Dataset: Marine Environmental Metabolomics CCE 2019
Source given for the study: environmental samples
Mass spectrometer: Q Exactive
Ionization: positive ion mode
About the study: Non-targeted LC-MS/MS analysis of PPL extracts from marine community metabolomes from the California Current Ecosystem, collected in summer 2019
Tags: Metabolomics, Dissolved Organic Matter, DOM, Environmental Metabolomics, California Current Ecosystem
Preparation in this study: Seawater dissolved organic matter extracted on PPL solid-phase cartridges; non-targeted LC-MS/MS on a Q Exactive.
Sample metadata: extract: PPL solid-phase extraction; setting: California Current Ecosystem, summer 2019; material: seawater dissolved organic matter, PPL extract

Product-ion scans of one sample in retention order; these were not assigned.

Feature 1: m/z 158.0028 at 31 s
78.9977 211
97.0081 584
106.9924 928
111.9686 22
125.0028 999
130.0082 15
158.0031 36

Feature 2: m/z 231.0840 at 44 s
81.0343 21
84.0452 19
85.0291 20
97.0767 21
111.0446 34
126.0554 19
146.0818 26
167.0823 20
213.1247 20
231.0845 999

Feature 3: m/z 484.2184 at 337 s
325.1445 522
371.1504 628
385.1665 490
389.1148 445
389.1667 624
403.1817 658
417.1606 599
421.1406 475
431.1704 891
449.1883 999

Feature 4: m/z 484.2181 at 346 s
325.1439 472
357.1334 455
371.1498 605
385.1645 495
389.1648 521
403.1814 585
417.1604 571
431.1707 700
449.1367 459
449.1905 999

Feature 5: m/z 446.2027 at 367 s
273.1122 761
291.1229 668
319.1176 837
333.1333 830
351.1441 970
379.1383 999
393.1523 642
397.1521 706
411.1658 836
446.1961 699

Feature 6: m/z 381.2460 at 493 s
229.1226 283
243.1024 281
243.1384 294
271.1331 288
303.1593 344
318.1775 288
331.1545 287
346.1734 334
364.1830 273
381.2470 999

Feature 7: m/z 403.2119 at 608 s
107.0861 334
133.1013 369
237.1271 317
251.1422 334
293.1549 332
311.1647 521
325.1805 382
343.1917 386
371.1861 536
403.2105 999

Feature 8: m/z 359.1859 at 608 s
107.0858 339
119.0857 367
211.1120 399
225.1271 392
239.1428 497
267.1386 478
281.1538 368
299.1645 701
327.1589 619
359.1845 999

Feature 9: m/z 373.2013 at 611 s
93.0705 304
107.0861 317
133.1015 347
197.1336 291
239.1426 320
281.1541 441
295.1696 365
313.1799 585
341.1745 533
373.1998 999
